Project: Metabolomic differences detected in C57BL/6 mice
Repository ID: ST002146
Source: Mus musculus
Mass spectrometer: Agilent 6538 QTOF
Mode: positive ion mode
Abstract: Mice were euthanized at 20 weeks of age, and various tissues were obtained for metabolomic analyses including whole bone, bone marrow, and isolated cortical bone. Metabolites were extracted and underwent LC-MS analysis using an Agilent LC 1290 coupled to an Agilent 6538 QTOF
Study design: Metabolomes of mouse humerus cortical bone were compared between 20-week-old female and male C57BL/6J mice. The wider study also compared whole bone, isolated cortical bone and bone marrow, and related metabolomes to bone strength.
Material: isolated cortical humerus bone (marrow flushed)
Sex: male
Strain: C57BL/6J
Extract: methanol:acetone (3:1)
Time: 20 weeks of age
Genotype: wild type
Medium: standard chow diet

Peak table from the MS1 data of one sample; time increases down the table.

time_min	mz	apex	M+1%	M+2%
20.34	214.915	3.0e3	-	-
20.34	138.097	2.1e3	-	-
20.34	220.932	1.7e3	-	-
20.34	133.008	1.3e3	-	-
20.41	285.271	2.5e3	-	-
20.41	147.028	2.4e3	-	-
20.43	142.974	2.5e3	-	-
20.43	152.901	1.6e3	-	-
20.43	191.952	1.2e3	-	-
20.46	161.981	1.6e3	-	-
20.48	193.991	1.8e3	-	-
20.48	145.925	1.7e3	-	-
20.48	250.174	1.4e3	-	-
20.50	244.915	3.0e3	-	-
20.53	208.906	1.5e3	-	-
20.55	231.905	1.8e3	-	-
20.55	204.889	1.3e3	-	-
20.59	136.996	5.4e3	-	-
20.59	217.097	4.2e3	-	-
20.59	137.962	2.0e3	-	-
20.62	130.998	3.0e3	-	-
20.62	214.910	3.0e3	-	-
20.64	168.951	2.8e3	-	-
20.64	137.958	2.3e3	-	-
20.64	161.977	2.1e3	-	-
20.66	112.046	1.3e3	-	-
20.68	136.927	6.2e3	-	-
20.68	134.940	2.3e3	-	-
20.68	111.940	1.7e3	-	-
20.68	156.887	1.7e3	-	-
20.73	215.083	1.2e3	-	-
20.75	285.271	2.3e3	-	-
20.80	120.968	5.0e3	-	-
20.80	297.164	1.7e3	-	-
20.82	150.912	1.9e3	-	-
20.82	143.991	1.5e3	-	-
20.82	217.954	1.5e3	-	-
20.87	150.929	1.5e3	-	-
20.89	126.961	1.6e3	-	-
20.91	146.077	1.2e3	-	-
20.96	110.056	1.7e3	-	-
20.98	305.154	1.5e3	-	-
21.00	143.995	1.4e3	-	-
21.00	153.000	1.3e3	-	-
21.00	167.913	1.3e3	-	-
21.02	149.042	2.1e3	-	-
21.02	288.918	1.2e3	-	-
21.05	142.974	2.9e3	-	-
21.05	168.951	2.0e3	-	-
21.05	149.901	1.9e3	-	-
21.05	190.927	1.4e3	-	-
21.07	353.263	3.0e3	-	-
21.07	231.900	1.6e3	-	-
21.07	111.943	1.4e3	-	-
21.07	198.909	1.3e3	-	-
21.07	116.102	1.3e3	-	-
21.07	114.088	1.2e3	-	-
21.09	217.097	4.1e3	-	-
21.09	158.972	3.3e3	-	-
21.09	285.276	2.2e3	-	-
21.09	121.968	1.4e3	-	-
21.14	114.951	3.2e3	-	-
21.14	110.067	1.6e3	-	-
21.14	150.912	1.2e3	-	-
21.25	425.210	2.1e3	-	-
21.25	149.905	1.4e3	-	-
21.27	136.057	3.3e3	-	-
21.27	413.261	3.1e3	33	-
21.30	383.195	1.6e3	-	-
21.30	323.221	1.6e3	-	-
21.30	277.210	1.5e3	-	-
21.30	267.261	1.2e3	-	-
21.32	257.242	4.3e3	-	-
21.32	137.958	2.7e3	-	-
21.32	105.068	1.4e3	-	-
21.32	239.234	1.4e3	-	-
21.34	285.271	2.5e3	-	-
21.34	193.991	2.0e3	-	-
21.34	258.247	1.8e3	-	-
21.34	381.291	1.6e3	-	-
21.37	285.276	3.4e3	-	-
21.37	128.069	1.3e3	-	-
21.39	137.962	1.8e3	-	-
21.41	130.998	2.8e3	-	-
21.43	305.154	1.6e3	-	-
21.46	114.951	1.9e3	-	-
21.48	205.905	1.6e3	-	-
21.50	172.089	1.2e3	-	-
21.73	100.953	8.8e3	-	-
21.73	102.951	1.5e3	-	-
21.75	114.955	1.7e3	-	-
21.75	115.960	1.5e3	-	-
21.75	139.104	1.4e3	-	-
21.80	124.963	4.9e3	-	-
21.82	111.940	2.3e3	-	-
21.82	126.961	2.1e3	-	-
21.84	305.148	2.2e3	-	-
21.91	116.102	1.9e3	-	-
21.93	249.904	1.6e3	-	-
21.96	252.893	1.6e3	-	-
21.98	164.925	6.0e3	-	-
21.98	215.083	1.8e3	-	-
21.98	297.164	1.6e3	-	-
22.00	256.255	1.4e3	-	-
22.00	419.855	1.4e3	-	-
22.00	198.121	1.4e3	-	-
22.00	334.879	1.3e3	-	-
22.02	675.778	2.0e3	-	-
22.02	617.824	1.6e3	-	-
22.02	507.825	1.4e3	-	-
22.02	787.782	1.4e3	-	-
22.02	249.899	1.3e3	-	-
22.02	903.688	1.2e3	-	-
22.05	277.917	6.5e3	-	-
22.05	335.872	6.3e3	-	-
22.05	437.183	5.2e3	-	-
22.05	505.829	4.0e3	-	-
22.05	252.898	2.4e3	-	-
22.05	393.833	2.3e3	-	-
22.05	648.769	2.2e3	-	-
22.05	760.755	2.1e3	-	-
22.05	310.855	1.9e3	-	-
22.05	791.701	1.5e3	-	-
22.05	677.778	1.3e3	-	-
22.05	708.717	1.2e3	-	-
22.07	308.853	3.8e3	-	-
22.07	590.809	3.0e3	-	-
22.07	337.870	2.6e3	-	-
22.07	158.066	2.6e3	-	-
22.07	478.807	2.5e3	-	-
22.07	563.787	2.1e3	-	-
22.07	225.875	2.0e3	-	-
22.07	354.840	2.0e3	-	-
22.07	760.764	1.8e3	-	-
22.07	422.846	1.8e3	-	-
22.07	439.812	1.7e3	-	-
22.07	480.811	1.6e3	-	-
22.07	395.830	1.5e3	-	-
22.07	735.736	1.5e3	-	-
22.07	702.804	1.4e3	-	-
22.09	420.853	4.3e3	-	-
22.09	250.900	3.8e3	-	-
22.09	447.872	3.0e3	-	-
22.09	532.844	2.3e3	-	-
22.09	338.337	1.8e3	-	-
22.09	413.891	1.6e3	-	-
22.09	623.742	1.4e3	-	-
22.09	621.746	1.4e3	-	-
22.09	694.741	1.3e3	-	-
22.11	133.072	2.1e3	-	-
22.11	172.089	2.0e3	-	-
22.11	345.902	1.4e3	-	-
22.11	592.806	1.3e3	-	-
22.11	223.878	1.3e3	-	-
22.14	192.941	5.9e3	-	-
22.14	269.860	1.8e3	-	-
22.14	114.088	1.4e3	-	-
22.16	174.143	5.5e3	-	-
22.16	355.279	1.4e3	-	-
22.16	146.077	1.4e3	-	-
22.16	132.063	1.3e3	-	-
22.18	148.089	3.3e3	-	-
22.18	175.118	2.8e3	-	-
22.18	318.884	1.8e3	-	-
22.18	369.252	1.2e3	-	-
22.21	165.922	3.3e3	-	-
22.21	260.925	1.9e3	-	-
22.21	146.081	1.3e3	-	-
22.21	291.864	1.2e3	-	-
22.23	193.159	1.6e3	-	-
22.23	454.854	1.4e3	-	-
22.25	153.116	2.7e3	-	-
22.25	396.904	1.6e3	-	-
22.25	460.262	1.4e3	-	-
22.25	235.905	1.4e3	-	-
22.25	355.272	1.3e3	-	-
22.27	161.101	2.8e3	-	-
22.27	337.097	2.0e3	-	-
22.27	453.157	1.9e3	-	-
22.27	625.863	1.3e3	-	-
22.30	438.187	3.2e3	-	-
22.30	233.906	2.9e3	-	-
22.30	180.147	2.1e3	-	-
22.30	189.134	1.9e3	-	-
22.30	173.076	1.5e3	-	-
22.32	301.895	1.8e3	-	-
22.34	215.119	2.1e3	-	-
22.34	169.168	1.8e3	-	-
22.34	631.802	1.4e3	-	-
22.36	104.958	3.8e3	-	-
22.36	289.119	3.6e3	-	-
22.36	175.952	2.8e3	-	-
22.36	190.899	1.6e3	-	-
22.36	590.835	1.5e3	-	-
22.36	140.103	1.3e3	-	-
22.39	447.894	2.9e3	-	-
22.39	453.164	2.3e3	-	-
22.39	369.880	2.0e3	-	-
22.39	128.952	1.8e3	-	-
22.39	165.135	1.5e3	-	-
